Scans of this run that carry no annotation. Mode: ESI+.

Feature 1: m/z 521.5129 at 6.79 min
# Ion m/z;Height
104.1086;626
165.0730;393
184.0751;999
210.1078;406
238.0406;386
240.1022;366
257.1440;400
275.1518;353
349.9255;346
395.4824;340
412.8858;380
422.9427;360
431.2134;506
432.4789;380
432.8795;453
442.4835;426
442.9923;346
451.4917;400
454.0643;493
454.3061;340
506.3620;539
519.2795;513

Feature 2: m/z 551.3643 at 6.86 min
# Ion m/z;Height
115.9584;543
176.9887;233
184.0760;999
185.0734;289
199.1428;233
208.0002;233
237.1662;228
259.1084;254
265.0169;238
283.0381;259
288.1569;304
341.2941;345
351.2147;223
354.8793;243
364.3518;294
370.8727;223
440.8459;218
443.2645;289
444.2413;264
450.8005;228
457.8335;340
472.7982;228

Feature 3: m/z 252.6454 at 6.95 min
# Ion m/z;Height
102.9250;165
115.9627;280
118.9226;540
136.9322;999
143.0744;176
154.9425;776
162.9492;168
163.1455;189
165.9690;189
166.9344;155
172.9546;338
174.9478;294
175.9520;163
182.9420;176
183.9160;176
192.9595;425
193.9656;223
194.9733;215
210.9711;233
214.9148;152
218.9422;163
231.0276;147

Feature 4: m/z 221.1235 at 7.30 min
# Ion m/z;Height
96.0540;167
100.9360;164
107.0871;222
109.1003;172
116.9873;164
117.0721;357
119.0042;180
119.0216;159
119.0498;193
119.0806;334
122.9529;159
124.9937;188
129.0716;183
131.0031;999
136.0479;177
139.0634;198
147.0775;201
149.0160;248
149.0803;159
159.1189;162
163.9091;170
187.0347;190

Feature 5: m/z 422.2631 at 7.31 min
# Ion m/z;Height
114.0357;132
123.0390;97
145.0548;99
147.1186;93
175.0957;103
193.0510;86
199.1598;99
218.9306;101
221.1210;194
222.1216;119
269.8205;88
289.8520;99
310.8568;92
312.2514;90
353.2055;95
353.9165;106
355.2469;90
385.2699;150
389.2657;97
399.9434;97
403.2831;999
404.2840;262

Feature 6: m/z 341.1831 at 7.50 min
# Ion m/z;Height
91.0546;125
105.0010;203
123.0145;125
131.0853;149
132.9947;258
133.0329;157
151.0080;122
153.0213;149
165.0253;183
166.0296;118
175.0452;144
183.0326;128
193.0593;258
205.0551;211
215.1072;125
216.0276;125
223.0616;221
224.0748;152
225.0755;138
245.0927;183
251.0890;196
341.1782;999

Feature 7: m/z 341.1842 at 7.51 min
# Ion m/z;Height
97.0003;346
105.0018;999
105.0731;517
110.9775;605
111.9823;324
119.0166;767
151.0062;469
165.0230;587
166.0302;443
169.0522;324
183.0315;386
184.0350;438
187.1489;368
189.0467;372
189.1636;386
193.0566;530
205.0557;613
219.1160;324
221.0480;386
223.0620;955
233.0848;399
251.0967;390

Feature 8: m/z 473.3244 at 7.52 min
# Ion m/z;Height
95.0850;110
107.0881;70
119.0879;98
121.1003;94
133.1031;103
135.1209;107
145.1002;116
147.1144;126
151.0818;73
163.1430;70
189.1800;71
205.1925;74
211.0608;68
215.1454;67
223.0682;69
303.2300;159
341.1798;999
342.1801;337
343.1758;67
357.1526;67
359.2017;83
361.1639;66

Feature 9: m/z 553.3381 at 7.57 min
# Ion m/z;Height
105.0731;799
109.0703;347
121.0654;488
121.1020;893
143.0843;409
157.1035;764
169.1015;535
171.1176;999
173.1314;508
181.1013;444
183.1180;546
185.1325;361
196.1259;967
211.1484;970
212.1582;364
221.1279;535
223.1509;538
225.1324;438
235.1506;382
237.1630;561
277.1996;400
383.2042;417

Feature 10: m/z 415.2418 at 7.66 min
# Ion m/z;Height
96.0928;163
112.9955;151
133.0674;163
137.0219;175
172.0251;163
175.0452;157
184.0822;208
214.9176;151
215.1130;178
221.1146;187
232.9158;187
287.8120;169
295.1961;631
296.1975;181
313.2043;999
314.2076;404
331.2191;386
332.2188;329
353.2671;166
357.1618;157
369.2222;157
413.3138;181

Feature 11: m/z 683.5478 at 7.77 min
# Ion m/z;Height
237.1047;127
241.1114;122
273.0695;122
278.0579;132
290.2346;163
344.2599;109
351.1734;119
353.2694;999
354.2681;368
355.2262;186
355.2802;205
370.9376;140
399.2161;127
429.1738;145
461.7719;116
466.3463;140
496.7955;137
503.3965;119
552.7599;155
576.4691;155
627.3920;124
628.5604;119

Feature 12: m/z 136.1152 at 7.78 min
# Ion m/z;Height
95.0889;157
105.0559;129
106.0664;387
107.0747;139
115.0558;119
118.0724;114
119.0736;119
119.8894;62
120.0843;315
121.0893;999
121.1434;49
122.0959;145
122.8977;101
134.0977;124
136.1127;356

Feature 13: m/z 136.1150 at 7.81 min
# Ion m/z;Height
91.0592;176
104.0507;123
106.0654;281
107.0665;185
108.0469;182
108.0841;108
120.0830;437
121.0886;999
134.1004;138
136.1164;215

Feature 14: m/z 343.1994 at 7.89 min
# Ion m/z;Height
97.0002;149
105.0028;216
106.0783;165
110.9755;216
115.0537;138
119.0172;174
131.9953;134
135.1185;140
143.0038;152
154.0833;143
159.0310;147
165.0255;248
166.0325;176
173.0212;143
193.0560;223
213.0691;161
230.0366;136
244.1028;149
251.0992;136
259.0507;136
304.1389;143
343.1955;999

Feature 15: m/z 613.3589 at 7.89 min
# Ion m/z;Height
105.0722;292
121.1083;353
143.0895;308
149.0605;389
163.1126;286
175.1146;229
183.1216;318
199.0825;268
211.1517;999
212.1566;265
221.1308;263
223.1483;336
225.1631;270
271.1441;318
278.1675;290
313.1643;227
319.2078;286
473.2645;328
479.2624;237
517.3190;251
553.3338;653
554.3360;274

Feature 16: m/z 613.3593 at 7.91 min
# Ion m/z;Height
107.0889;295
111.0840;304
121.1033;550
159.1192;310
169.0988;324
183.1161;295
196.1268;295
197.1288;405
199.1503;278
207.1187;290
213.1655;295
223.1501;498
225.1636;402
241.1570;278
251.1322;368
285.1588;278
286.1639;298
291.2140;307
309.1688;284
319.2074;516
381.1751;292
553.3301;999

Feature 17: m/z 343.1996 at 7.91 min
# Ion m/z;Height
105.0009;255
109.1128;194
115.0111;142
120.9990;241
133.1020;157
147.0534;162
159.0407;152
165.0221;160
167.0091;145
170.0188;145
172.1142;167
173.1313;145
198.0323;145
206.0658;172
209.0073;152
224.0856;169
245.0834;408
246.0845;155
249.0806;187
259.9485;179
265.1134;150
343.1958;999

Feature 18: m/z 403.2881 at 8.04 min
# Ion m/z;Height
97.9709;147
104.1054;124
123.1140;144
125.0047;124
179.1428;157
214.9615;139
223.0634;124
240.0434;131
246.9123;131
248.1115;126
258.1449;147
341.1883;195
342.1768;126
343.1715;126
363.2872;443
364.2896;187
364.9102;139
385.2681;999
386.2749;653
387.2836;212
393.0834;126
401.2695;233

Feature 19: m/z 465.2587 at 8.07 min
# Ion m/z;Height
107.9682;188
135.0815;169
159.1112;166
176.0130;207
199.0444;217
220.9875;172
225.0622;188
248.0989;169
249.1469;163
323.8708;182
324.1430;182
333.2024;201
337.1337;198
347.3167;195
363.2916;201
365.1345;169
370.8456;214
377.1961;185
405.2374;201
438.8422;182
447.2390;999
448.2476;326

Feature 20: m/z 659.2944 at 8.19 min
# Ion m/z;Height
109.1003;72
135.0030;127
146.0511;54
181.1190;55
184.0879;55
321.9221;48
337.2619;45
345.1765;73
345.2024;57
345.2653;47
383.2619;43
388.8182;49
392.8904;61
430.9117;45
475.8496;49
478.8410;54
480.7940;52
489.6624;52
493.5366;48
543.7159;52
556.7587;48
659.2853;999

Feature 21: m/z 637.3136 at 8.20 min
# Ion m/z;Height
134.1049;62
167.1043;83
226.9592;145
239.0456;62
275.0333;63
280.1161;71
338.8609;77
362.0610;81
381.8372;62
393.0897;183
394.0998;115
397.9280;82
450.1585;81
469.1272;62
480.7766;64
525.1842;406
526.1886;117
544.8627;62
553.2097;62
581.2442;999
582.2485;243
583.2481;90

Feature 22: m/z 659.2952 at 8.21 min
# Ion m/z;Height
107.0871;71
184.0689;73
223.1437;80
226.9501;98
235.1355;113
244.9773;77
315.1592;89
337.2763;79
371.1103;79
379.9261;70
380.3491;80
391.1643;89
405.3823;73
432.8885;73
462.4438;84
496.3035;88
550.9042;79
552.7836;84
625.7249;79
656.5267;73
657.4551;77
659.2916;999

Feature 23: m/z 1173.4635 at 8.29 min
# Ion m/z;Height
587.2282;999
588.2304;317
589.2422;193

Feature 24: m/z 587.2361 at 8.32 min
# Ion m/z;Height
125.0003;38
203.1081;34
301.2088;38
310.9091;38
312.1069;44
317.2186;36
381.1722;36
428.2015;37
483.2204;88
497.1949;39
500.2282;42
509.2107;36
509.2619;50
511.2126;104
512.2205;47
527.1288;51
527.2089;95
528.2122;57
543.2369;189
544.2404;92
545.2415;42
587.2292;999

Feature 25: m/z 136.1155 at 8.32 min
# Ion m/z;Height
91.0572;175
94.0665;178
106.0684;151
108.0882;160
109.9208;50
119.0692;111
120.0825;670
120.1422;52
121.0896;999
122.0915;154
134.0956;282
136.1118;320

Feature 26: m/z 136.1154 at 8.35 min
# Ion m/z;Height
91.0440;121
94.0651;76
105.0600;163
106.0677;151
107.0603;81
115.1199;64
116.0635;108
118.9130;70
120.0829;499
121.0448;68
121.0897;999
121.8453;117
122.0948;98
124.0720;104
132.9023;129
134.0969;382
136.1139;331

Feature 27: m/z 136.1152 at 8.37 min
# Ion m/z;Height
94.0651;127
106.0672;394
120.0812;667
121.0904;999
122.0899;127
124.0742;141
129.9705;45
132.9252;53
134.0970;105
136.1136;327

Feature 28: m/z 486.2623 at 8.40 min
# Ion m/z;Height
127.0386;205
160.0036;202
166.0869;235
175.0690;239
201.0768;192
219.0540;246
268.8306;175
282.9107;209
287.0362;195
291.0378;185
315.1635;999
316.1665;262
321.0511;195
329.0595;185
333.1799;182
348.1522;515
351.0690;168
361.1638;246
365.1306;198
371.2249;172
423.1879;178
443.2935;172

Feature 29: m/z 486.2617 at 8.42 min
# Ion m/z;Height
93.0718;211
121.1019;207
127.0401;183
129.9865;197
149.1337;197
197.1120;190
214.0872;183
289.1341;197
295.2061;187
306.1937;197
307.1312;187
315.1612;342
341.1801;999
346.1349;183
348.1534;180
348.6535;204
361.1585;214
361.6628;439
378.2524;180
405.2102;232
405.7272;190
412.8616;190

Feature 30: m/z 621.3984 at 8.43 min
# Ion m/z;Height
121.0625;128
135.0007;162
140.9591;149
144.1071;207
163.1177;151
195.1026;149
209.0821;149
226.9563;250
289.1612;128
294.9360;144
296.9148;154
300.1678;120
309.0279;128
319.2329;138
412.9384;133
421.7771;141
511.3169;125
529.3290;271
540.0145;122
565.3536;133
619.1911;120
621.3895;999

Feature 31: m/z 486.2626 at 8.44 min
# Ion m/z;Height
121.0668;197
185.1370;183
201.0826;236
214.1570;197
220.0568;183
242.0612;226
273.1914;242
300.9258;249
307.1540;229
307.2229;180
315.1614;190
336.1444;242
341.1784;999
342.1833;383
359.1823;193
361.1581;766
361.6670;220
381.0948;220
404.2412;193
404.2852;190
471.8034;213
486.2554;367

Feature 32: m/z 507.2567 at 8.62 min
# Ion m/z;Height
91.0534;123
135.1208;104
161.1389;186
174.9926;102
183.0065;118
203.1818;101
221.0083;106
236.0579;109
253.0004;97
266.9218;114
277.0069;140
324.8852;101
327.7108;116
331.1402;302
332.1427;206
335.2508;102
346.8607;99
357.1524;999
358.1582;109
377.0300;107
467.8216;107
472.0711;118

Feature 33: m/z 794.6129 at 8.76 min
# Ion m/z;Height
107.9660;93
109.1043;108
184.0760;999
208.9666;120
216.9236;91
226.9583;106
227.9493;138
270.8212;134
321.9144;128
381.2962;91
385.0320;77
515.4870;104
528.8156;77
636.7592;106
637.7086;81
638.8298;81
660.7957;77
720.8621;106
732.5013;87
790.5424;91
792.6019;95
794.6103;112

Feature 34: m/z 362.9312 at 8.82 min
# Ion m/z;Height
90.9794;192
98.9800;265
122.9814;292
137.0173;214
158.9664;999
164.9424;78
193.0922;292
207.1354;228
209.0502;137
211.0461;242
219.1335;233
219.2513;105
226.9516;643
230.0576;146
247.0873;246
251.1267;242
262.8698;164
283.1383;251
300.8781;183
317.2115;164
319.2030;233
361.2438;365

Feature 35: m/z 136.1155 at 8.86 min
# Ion m/z;Height
91.0534;157
92.0551;115
94.0766;200
103.0563;132
105.0538;115
106.0677;452
107.0747;146
107.0911;180
116.9420;152
118.0681;126
120.0817;741
121.0909;999
122.0959;395
123.1007;157
132.0844;166
134.1008;289
134.1187;206
136.1151;541

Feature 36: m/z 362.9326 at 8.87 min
# Ion m/z;Height
90.9870;290
149.0243;290
158.9639;999
159.9609;248
226.9540;733
230.0637;182
230.7615;75
230.9187;299
265.1463;163
278.9148;210
281.3129;131
287.8696;182
294.9374;299
300.8920;140
321.2331;248
325.8365;275
341.1321;145
361.1562;168
361.1827;219
361.2441;290

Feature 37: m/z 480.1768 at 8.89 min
# Ion m/z;Height
177.0864;113
217.0995;110
218.8920;507
220.8862;133
221.8965;125
228.8834;211
249.1090;130
260.0539;151
301.1963;585
302.2066;279
303.1959;236
303.2402;123
324.8920;123
341.2347;141
367.8353;163
369.0692;151
439.1392;999
440.1461;221
441.1447;585
443.1590;161
466.1611;118
477.2824;133

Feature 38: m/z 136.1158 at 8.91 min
# Ion m/z;Height
92.0512;68
93.0602;55
103.0613;51
106.0660;269
107.0689;61
107.0849;49
115.0536;67
118.0668;124
119.9656;68
120.0310;41
120.0836;253
121.0901;999
122.0919;133
134.0990;325
136.1134;322

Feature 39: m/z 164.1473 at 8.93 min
# Ion m/z;Height
100.9579;141
105.9512;127
105.9697;73
106.0680;195
107.0768;158
117.9730;161
120.0807;260
124.0853;104
131.0823;141
134.0970;999
135.1055;719
136.1081;85
136.1337;124
137.1106;127
137.9228;48
145.0211;96
146.0968;124
146.9085;54
148.1165;85
149.1219;395
150.0952;141
164.1497;166

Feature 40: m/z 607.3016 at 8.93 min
# Ion m/z;Height
97.1041;243
121.1040;301
131.0846;312
195.1748;333
200.9533;777
226.9591;338
249.1847;275
263.1152;344
263.8840;248
292.8990;344
299.1547;301
311.1374;238
317.9067;365
405.9354;243
429.3390;254
448.8165;296
459.2140;338
462.0074;323
493.2667;280
497.3858;323
547.2708;999
547.3785;275

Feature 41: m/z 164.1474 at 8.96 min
# Ion m/z;Height
91.0573;59
95.0734;158
106.0639;228
107.0747;115
120.0856;53
121.0913;218
122.0607;178
134.0987;587
135.1059;999
136.1104;139
148.0759;211
148.1146;201
149.1226;336
150.1220;102
164.1486;247

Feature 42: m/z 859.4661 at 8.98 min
# Ion m/z;Height
175.0375;108
184.0689;118
270.9853;104
299.0858;110
344.9065;90
416.8661;100
467.2408;96
517.2785;92
557.2665;260
624.8489;96
731.4976;138
788.5614;167
789.5445;142
789.5773;100
790.5714;126
791.4760;999
792.4672;529
792.7216;110
793.4846;138
812.4486;100
826.5832;110
856.5724;144

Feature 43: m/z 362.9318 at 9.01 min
# Ion m/z;Height
158.9635;279
159.9609;379
161.1310;304
165.1241;298
165.1624;323
177.1555;329
179.1436;999
218.0949;385
219.1337;285
226.9475;317
229.1982;310
247.2064;279
248.8519;323
250.9313;279
265.1432;298
290.2619;273
315.2051;391
324.8638;298
331.2675;310
333.2207;366
360.3663;397
361.1592;335

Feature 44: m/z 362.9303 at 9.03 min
# Ion m/z;Height
90.9794;204
121.0974;209
123.0831;195
129.0871;253
137.0966;266
149.1385;195
150.1415;235
157.1019;275
158.9639;444
159.1289;204
163.9447;231
171.1051;226
179.1454;999
193.1637;240
226.9499;586
260.0991;231
261.1878;231
277.1064;222
287.1138;218
307.2261;373
308.2350;222
361.2441;604

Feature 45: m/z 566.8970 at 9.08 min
# Ion m/z;Height
105.0335;127
135.0908;146
158.9631;353
193.9590;127
203.1422;143
210.0962;60
226.9531;999
227.9587;169
268.8633;169
295.9005;89
295.9485;150
313.2191;92
322.3221;130
327.9524;150
389.2459;150
396.0840;146
422.8689;86
500.8406;73
507.2925;83
564.2926;156
565.3237;115
565.3568;111

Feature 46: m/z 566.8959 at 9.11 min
# Ion m/z;Height
90.9774;66
120.9856;122
135.0051;177
145.1001;122
147.1183;147
158.9658;127
175.1110;141
203.0966;113
221.1561;147
226.9509;999
228.9450;89
229.0745;125
251.0919;69
267.2014;125
294.8672;100
295.1714;147
300.8918;160
327.8727;100
424.8761;89
425.8160;130
429.3262;122
473.8324;125

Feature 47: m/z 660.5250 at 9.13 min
# Ion m/z;Height
149.1385;147
179.1104;152
208.2225;121
241.1054;139
255.9052;136
262.2508;479
280.2607;149
322.2077;175
340.9044;129
390.8849;142
392.8429;134
455.1418;152
500.4851;999
501.4828;422
518.4905;973
519.4445;136
519.4937;368
528.8210;144
564.1461;142
598.4506;263
598.5080;147
642.5231;144

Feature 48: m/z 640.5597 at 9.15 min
# Ion m/z;Height
125.0982;449
135.0098;415
137.1316;415
140.1544;525
159.1213;483
177.1608;398
187.1053;720
193.1560;516
195.1720;398
226.9501;466
296.2086;406
297.2010;720
298.2084;415
302.0807;516
302.9125;516
304.9098;491
365.2487;466
391.3058;406
500.4931;449
545.4851;525
638.3127;406
638.5274;999

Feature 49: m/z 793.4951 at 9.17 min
# Ion m/z;Height
107.0849;110
147.1232;108
183.1142;191
184.0747;606
189.1312;110
226.9529;142
229.1890;110
239.1763;205
257.1953;140
267.2130;126
273.1779;114
331.2281;236
377.2704;110
426.2720;128
439.2382;114
491.2613;108
493.2843;116
633.4457;177
755.0055;112
759.3372;112
778.5026;167
793.4850;999

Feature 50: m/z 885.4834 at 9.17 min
# Ion m/z;Height
115.0792;79
158.9681;65
200.9553;124
202.9917;79
404.9292;70
488.7814;103
570.8682;93
583.2795;124
584.2835;120
587.1978;68
608.8687;118
614.1986;82
703.9340;69
746.4961;87
817.3940;77
817.4814;999
817.5762;176
818.4947;473
818.6102;72
819.4880;175
820.4910;131
839.4783;75

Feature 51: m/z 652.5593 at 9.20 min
# Ion m/z;Height
147.1184;190
197.0811;148
200.9541;302
207.1784;190
226.9491;314
242.9271;323
243.9410;148
244.9772;284
250.1532;184
255.1543;151
281.1660;226
299.1959;181
310.9161;190
341.8750;154
368.2910;190
422.9587;169
423.1961;196
449.2380;296
610.6922;160
617.8788;169
650.5298;169
652.5532;999

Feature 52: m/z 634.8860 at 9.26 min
# Ion m/z;Height
133.0996;167
158.9683;207
160.0389;124
226.9550;999
227.9615;158
252.8801;108
279.1075;189
332.8828;136
333.2060;136
335.2617;164
361.0276;164
362.9326;158
366.0172;158
367.2442;158
382.8915;105
410.8458;139
414.2655;136
430.9279;179
468.8337;167
495.3151;105
514.5029;124
632.3881;121

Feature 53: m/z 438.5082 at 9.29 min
# Ion m/z;Height
105.0722;944
137.0593;400
251.1677;799
273.0365;381
301.8800;999
311.0249;581
320.9049;726
322.8579;617
349.1438;418
357.1808;690
371.1676;526

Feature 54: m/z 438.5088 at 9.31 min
# Ion m/z;Height
135.0029;62
140.9921;55
153.1657;46
158.9933;81
211.8363;59
214.2531;51
222.9118;59
242.2838;66
242.9320;73
250.8714;98
252.8707;23
271.3195;37
284.8623;41
350.1971;58
371.1563;54
391.1879;66
419.2751;68
434.7953;34
434.8575;48
436.2073;68
438.5056;999

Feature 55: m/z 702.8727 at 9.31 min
# Ion m/z;Height
135.0029;98
158.9682;94
171.0921;87
226.9538;999
227.1960;87
294.8641;83
294.9411;168
295.1615;113
315.1663;83
323.0727;85
362.9310;115
369.2598;118
405.2140;91
430.9209;174
433.4352;113
437.3345;104
440.8708;89
569.1961;109
597.8995;113
602.8050;98
626.2726;96
699.4957;115

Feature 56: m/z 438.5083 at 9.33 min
# Ion m/z;Height
107.9723;63
123.0852;76
129.9977;100
158.9682;83
186.2189;58
214.2443;56
220.9462;51
222.9088;38
237.1078;59
242.2841;51
269.0199;56
269.8823;54
270.3336;92
293.1305;41
295.0725;72
301.2134;42
371.1753;54
380.8847;41
395.2209;67
429.3265;42
438.5025;999

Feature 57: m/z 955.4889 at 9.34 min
# Ion m/z;Height
226.9514;226
345.8792;233
354.8940;183
404.9214;154
411.8751;140
475.9404;183
529.9197;143
646.6913;193
656.3276;150
661.5742;158
718.8658;154
736.8305;165
760.5610;154
769.8481;161
770.2513;175
788.7424;204
790.2634;208
816.6003;143
819.4999;999
820.5032;473
820.5833;143
821.5089;183

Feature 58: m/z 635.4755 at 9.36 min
# Ion m/z;Height
121.0997;138
145.1039;132
158.9687;157
163.1558;138
174.9559;130
177.1635;124
193.1588;151
213.1244;143
222.1193;146
223.1289;173
226.9523;999
227.9557;211
253.1620;149
265.9605;124
279.1244;170
333.2535;159
341.2757;167
362.9286;127
413.2255;132
504.3028;140
633.4566;135
635.4728;308

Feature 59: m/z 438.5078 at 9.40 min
# Ion m/z;Height
135.0005;59
145.1049;66
191.1805;42
211.0924;22
223.9081;54
242.2808;30
266.2913;41
270.3169;49
271.3226;55
322.8650;44
369.3141;38
434.2971;26
438.5025;999

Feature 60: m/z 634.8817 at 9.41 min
# Ion m/z;Height
124.0807;177
135.0028;147
150.1341;132
158.9658;125
175.1427;112
176.0710;90
205.0811;117
226.9523;999
228.9662;102
272.9181;132
294.8638;100
294.9392;137
296.9384;150
342.8949;120
362.9261;95
397.1141;107
408.8996;87
411.3258;152
430.9194;90
476.8914;110
526.8361;100
549.4006;107

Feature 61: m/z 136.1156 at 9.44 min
# Ion m/z;Height
91.0581;61
92.0532;76
93.0564;40
93.0910;43
103.0544;96
105.0612;53
106.0656;196
107.0717;40
108.0861;43
109.0878;48
120.0827;472
121.0903;999
122.0941;125
123.9368;46
134.0988;141
136.1135;290

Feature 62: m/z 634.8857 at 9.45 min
# Ion m/z;Height
120.9682;103
158.9648;235
198.0938;87
225.1190;117
226.9523;999
227.9516;126
280.9026;87
294.9459;60
295.9518;85
310.9373;75
362.9268;81
390.8809;68
403.2373;85
406.8219;77
416.8458;120
421.9035;58
428.8813;70
430.9125;96
446.2609;68
462.7904;60
499.3406;88
565.3945;56

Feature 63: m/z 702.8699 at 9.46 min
# Ion m/z;Height
107.9724;141
195.1025;165
226.9521;999
227.7873;124
273.1879;127
289.2185;141
294.9387;274
315.9121;124
320.9229;150
325.9407;133
362.9227;179
363.9186;144
430.9130;139
473.8284;127
525.6996;127
556.2889;202
557.1389;173
565.1248;133
587.4924;133
643.4918;179
665.3624;130
696.8348;139

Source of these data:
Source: Acropora yongei
MS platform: maXis
Sample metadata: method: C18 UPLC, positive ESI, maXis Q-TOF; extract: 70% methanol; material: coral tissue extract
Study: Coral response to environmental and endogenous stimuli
